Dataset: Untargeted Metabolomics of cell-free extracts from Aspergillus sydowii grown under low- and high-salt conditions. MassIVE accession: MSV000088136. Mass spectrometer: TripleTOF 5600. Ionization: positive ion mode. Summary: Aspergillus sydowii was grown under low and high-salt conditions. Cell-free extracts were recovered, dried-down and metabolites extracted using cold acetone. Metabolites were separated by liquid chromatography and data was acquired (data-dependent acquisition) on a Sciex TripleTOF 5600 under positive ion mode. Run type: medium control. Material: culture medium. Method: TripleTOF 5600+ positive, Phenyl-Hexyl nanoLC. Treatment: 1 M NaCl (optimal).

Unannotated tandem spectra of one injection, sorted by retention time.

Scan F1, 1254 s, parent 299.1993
high: [299.198 283.051]
mid: [281.202 253.197]
low: [281.263 281.177 281.153 281.060 271.218 271.203 271.181 267.015 263.197 257.249 243.215 243.134 243.111 243.065 225.159 211.162 208.102 187.140 187.051 187.008 186.993 183.120 159.119 147.118]

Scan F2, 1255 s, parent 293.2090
high: [293.207]
mid: [275.196]
low: [275.217 257.189 245.193 237.109 235.112 229.188 219.151 215.173 179.106 177.125 159.114 149.092 147.116 145.101 121.105]

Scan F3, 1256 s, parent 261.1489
high: [220.156 218.142]
low: [243.217 243.166 243.147 243.135 238.165 219.903 219.153 217.138 216.137 215.139 190.114 188.101 187.152 173.014 158.102 150.091 149.077 145.065 136.065 131.086 128.099 105.035 92.059 91.055 73.046 59.034]

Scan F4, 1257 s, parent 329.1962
high: [141.090 113.060]
low: [294.208 293.222 284.126 283.046 271.276 271.259 229.221 199.164 176.993 174.993 135.082 123.116 98.982 95.084 69.070 55.020]

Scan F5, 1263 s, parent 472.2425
high: [60.058]
mid: [454.281 431.183 426.317]
low: [410.318 268.148 193.136 139.077]

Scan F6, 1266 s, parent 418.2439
high: [141.090 113.058]
mid: [292.200]
low: [401.232 401.207 400.288 386.089 385.036 377.115 372.271 356.085 354.100 330.206 311.153 305.222 294.136 268.003 257.175 213.117 213.103 189.117 185.092 185.075 147.032 135.077 120.087 119.086 69.072]

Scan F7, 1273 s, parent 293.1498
high: [275.199 237.110]
mid: [276.164 219.102 209.117]
low: [257.203 247.212 247.174 247.151 235.173 235.161 230.169 229.202 221.138 219.158 217.151 203.146 193.118 191.108 189.996 181.051 179.101 163.112 149.130 149.090 149.029 147.078 107.083]

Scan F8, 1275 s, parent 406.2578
high: [281.051 223.063]
mid: [388.249 297.081 207.033 149.044]
low: [389.102 371.242 371.117 371.099 371.063 370.230 365.148 355.070 332.184 324.020 299.074 299.049 281.081 267.002 265.021 225.044 186.110 168.115 168.100 167.056 133.015]

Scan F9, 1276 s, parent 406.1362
high: [281.050 223.063]
mid: [388.249 297.080 207.032 149.043]
low: [371.098 355.072 324.023 266.991 265.021 225.041 209.002 186.114 168.104 133.010]

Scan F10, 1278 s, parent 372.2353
high: [356.070 267.999]
mid: [267.000]
low: [355.068 340.044 286.014 285.010 282.054 270.174 269.979 255.156 251.966 138.127 123.118 74.050 73.048]

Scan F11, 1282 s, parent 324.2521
high: [306.163 278.093 236.170]
mid: [307.171 306.233 236.182 235.173 194.068]
low: [307.232 306.197 306.150 289.225 289.213 283.138 282.996 261.180 260.090 253.213 251.292 236.075 234.053 232.172 202.115 193.072 193.061 189.166 149.032 149.023]

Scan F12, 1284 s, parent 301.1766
high: [301.180]
low: [285.051 283.255 283.239 283.216 283.197 283.172 283.153 273.218 255.216 255.209 147.118 143.084 133.098]

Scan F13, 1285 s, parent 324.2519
high: [324.253 306.150 289.168 236.169]
mid: [307.270 307.160 306.164 278.253 278.088 271.211 266.150 236.066 235.164 207.083 207.060 173.129]
low: [307.234 306.234 234.141 205.095 161.040 149.022]

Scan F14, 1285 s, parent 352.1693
high: [352.171 138.049]
low: [256.178 256.156 255.159 220.128 164.067 140.144 138.130 137.050 136.055 125.117 124.111 123.118]

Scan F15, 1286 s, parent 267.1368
high: [267.136 221.155 219.140]
mid: [249.188 249.124 247.173 207.173]
low: [250.974 239.173 235.180 235.163 231.208 221.106 220.158 218.147 217.136 189.163 189.088 165.095 151.076 147.084 145.102 133.100 123.000 107.085 105.035 91.056 85.064]

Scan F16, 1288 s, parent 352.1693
high: [352.170 138.049]
low: [305.236 256.154 220.126 164.065 137.054 136.054 125.117 124.112 123.118 115.036 56.053]

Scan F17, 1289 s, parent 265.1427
high: [219.157 217.141]
mid: [247.189 245.173]
low: [237.167 215.124 205.084 191.069 187.090 157.101 149.078 149.024 135.062 119.087 91.054]

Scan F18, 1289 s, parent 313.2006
high: [313.201]
mid: [295.226 231.125]
low: [277.228 277.220 249.225 235.175 207.174 184.097 179.133 161.126 149.046 149.021 91.059]

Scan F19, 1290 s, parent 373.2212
high: [357.064]
mid: [285.172 268.997]
low: [356.087 341.047 311.141 303.179 287.006 285.197 283.060 283.046 282.047 281.050 267.998 267.975 267.115 267.001 219.085 203.091 124.115 121.013 75.045 74.045 73.048]

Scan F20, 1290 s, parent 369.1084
high: [363.114 323.105 295.149 281.044 239.053]
mid: [328.198 323.122 178.128 165.065 157.096 147.063 135.123 129.067 105.072]
low: [125.137]

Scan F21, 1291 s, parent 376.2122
high: [323.020]
low: [376.215 360.072 360.057 358.194 358.057 321.140 302.194 286.097 278.040 269.995 237.110 229.166 205.069 175.080 166.091 151.114]

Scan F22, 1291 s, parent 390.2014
high: [224.058 60.059]
mid: [357.082 357.048 349.101 349.068 282.052 269.006 105.060]
low: [302.134 89.060 57.072]

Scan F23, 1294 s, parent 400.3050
high: [300.166 299.161 199.072]
mid: [200.077]
low: [383.279 344.185 311.298 271.154 244.101 243.101 226.091 225.084 165.091 144.015 143.010 124.999 102.100 101.097 98.986 84.090 83.086 58.076 57.073 55.057]

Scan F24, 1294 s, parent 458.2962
high: [60.058]
low: [199.070 60.079]

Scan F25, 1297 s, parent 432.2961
high: [432.298]
mid: [415.209 414.316 414.079 327.951 298.000 141.092 119.087 113.061]
low: [415.271 415.251 409.241 391.145 386.157 386.124 386.078 302.089 281.129 257.167 239.124 217.152 217.139 214.046 210.957 163.087 163.076 135.078 81.070]

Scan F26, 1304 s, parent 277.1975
high: [219.155 217.140]
mid: [235.169 117.073]
low: [259.178 259.162 221.127 221.114 213.115 213.106 203.110 203.095 201.126 183.124 183.111 179.106 177.086 161.097 159.113 159.084 157.108 149.072 135.063 127.094 93.037 91.056 75.027 73.049]

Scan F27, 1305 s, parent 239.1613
high: [239.158]
mid: [221.155 219.142]
low: [221.087 217.138 193.055 122.999 91.054 61.029]

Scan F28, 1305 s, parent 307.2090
high: [307.209 219.156 217.140]
mid: [265.198 247.185 245.171]
low: [291.172 263.146 237.170 231.150 215.126 203.124 187.089 177.108 157.099 149.079 135.060 119.084 117.069 117.037 91.055 59.033]

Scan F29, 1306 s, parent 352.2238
high: [60.058]
mid: [293.075]
low: [311.198]

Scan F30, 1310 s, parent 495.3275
high: [219.158 217.140]
mid: [441.798]
low: [495.334 459.799 441.843 441.818 335.193 245.174 237.169 201.124 161.095 91.055 73.049]

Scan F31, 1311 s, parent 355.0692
high: [355.070]
mid: [267.000]
low: [337.271 337.211 314.214 313.901 299.152 295.891 285.016 281.059 281.047 272.892 272.873 268.984 258.871 254.870 253.150 235.146 233.100 231.077 231.067 197.082 187.109 175.014 157.082 155.144 153.092 73.049]

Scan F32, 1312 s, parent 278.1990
high: [236.173 220.158 218.142]
mid: [260.174 219.153 217.141 204.108 118.074 117.073]
low: [235.165 222.114 220.182 219.222 219.172 202.136 184.116 177.090 174.137 162.097 160.119 159.083 158.979 135.060 127.091 120.081 76.027 75.025 60.037]

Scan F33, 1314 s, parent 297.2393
high: [281.051]
mid: [297.237]
low: [295.021 279.235 265.022 261.215 251.227 239.153 151.142 148.024 116.053]

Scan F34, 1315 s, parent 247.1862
high: [245.173]
mid: [188.013 158.972]
low: [229.198 229.112 219.179 206.026 201.161 191.101 189.158 188.031 187.146 185.144 175.962 173.019 163.087 159.030 155.086 145.121 145.100 133.099 119.084 117.072 113.132 89.064 85.102 71.088 57.071]

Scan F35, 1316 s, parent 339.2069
high: [283.146]
mid: [339.206 227.081]
low: [321.251 321.234 301.158 298.051 282.045 251.208 251.197 251.136]

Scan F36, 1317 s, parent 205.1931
high: [205.194 149.024]
low: [196.112 188.069 187.145 187.111 187.093 187.026 186.987 169.059 163.967 163.106 159.977 159.139 159.032 158.965 149.132 147.001 145.101 140.985 135.116 121.098 117.092 109.103 107.082 105.032 95.083 61.031]

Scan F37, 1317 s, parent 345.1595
high: [165.080 164.080 163.075]
mid: [106.039]
low: [345.162 327.235 303.956 285.193 284.187 267.904 239.149 239.137 205.094 193.117 145.152 145.126 107.035 105.044 105.034 57.074]

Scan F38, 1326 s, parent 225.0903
high: [225.092]
mid: [183.962]
low: [209.031 207.212 207.186 207.150 207.134 197.127 197.093 189.094 184.156 183.103 182.964 179.103 179.068 179.057 179.025 169.106 155.064 151.152 151.031 147.046 139.975 138.963 123.004 105.034 97.105 83.085]

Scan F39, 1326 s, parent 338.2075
high: [321.192 60.058]
mid: [295.044 293.048 292.263 266.053 239.163 105.029]
low: [281.057 218.158]

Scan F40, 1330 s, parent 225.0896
high: [225.092]
mid: [209.030]
low: [207.201 207.179 207.108 197.148 197.110 197.092 183.961 183.941 183.097 182.962 179.176 179.067 179.026 169.095 165.168 151.118 151.031 147.059 147.044 139.970 138.968 137.959 137.061 123.005 105.035 81.074]

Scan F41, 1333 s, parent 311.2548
high: [311.255 293.211]
low: [293.269 293.100 275.198 265.220 265.168 257.209 257.195 255.154 251.180 247.207 237.105 229.191 223.131 223.096 223.063 221.085 207.032 205.123 199.088 173.132 165.131 163.113 161.096 155.106 149.024 145.101]

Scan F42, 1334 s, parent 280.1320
high: [150.027 149.024]
mid: [206.090]
low: [205.086]

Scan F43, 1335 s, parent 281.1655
high: [151.027 150.026 149.022]
mid: [207.097]
low: [265.014 263.156 239.959 207.083 206.098 206.086 57.071]

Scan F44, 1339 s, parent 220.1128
high: [220.112]
mid: [205.159]
low: [218.141 206.970 205.087 204.147 196.974 178.978 178.963 177.127 142.063 92.049]

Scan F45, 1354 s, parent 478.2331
high: [433.188 119.085]
mid: [478.234 441.805 441.784 396.119]
low: [442.812 442.769 433.217 355.098 135.079 133.065 60.056]

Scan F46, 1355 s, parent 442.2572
high: [397.209 119.084]
mid: [442.258 263.124]
low: [401.231 397.184 396.196 379.301 339.204 263.139 217.122 187.115 159.116 133.081 133.068]

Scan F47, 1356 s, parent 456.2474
high: [60.058]
mid: [410.176 340.132 102.093]
low: [415.164 392.193 368.154]

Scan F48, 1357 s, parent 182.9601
high: [155.047 141.958 137.964 127.016 105.036]
mid: [182.963 141.937 138.973 98.985]
low: [165.169 165.092 153.966 147.118 147.087 137.055 125.965 121.061 112.928 109.022 97.970 83.931 81.074 80.994]

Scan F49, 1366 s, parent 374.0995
high: [358.068]
mid: [269.997 268.996]
low: [357.073 356.273 356.070 342.048 333.135 316.190 313.219 286.007 284.039 271.978 270.026 267.999 267.003 123.119 74.049 73.048]

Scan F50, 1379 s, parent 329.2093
high: [271.265 187.111]
mid: [269.193 229.218 174.993 98.985]
low: [311.256 311.212 311.149 311.129 294.261 283.275 283.131 269.179 253.007 252.993 251.006 241.253 241.210 241.167 241.023 227.180 227.140 213.120 205.196 199.162 176.992 176.982]

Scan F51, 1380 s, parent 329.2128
high: [329.208 271.265 187.113]
mid: [269.191 229.208 174.991 98.985]
low: [311.203 294.276 293.208 285.186 283.202 283.117 283.051 269.212 267.158 266.082 252.996 241.222 240.091 229.220 227.152 223.209 213.136 176.995 176.984 143.100 111.122]
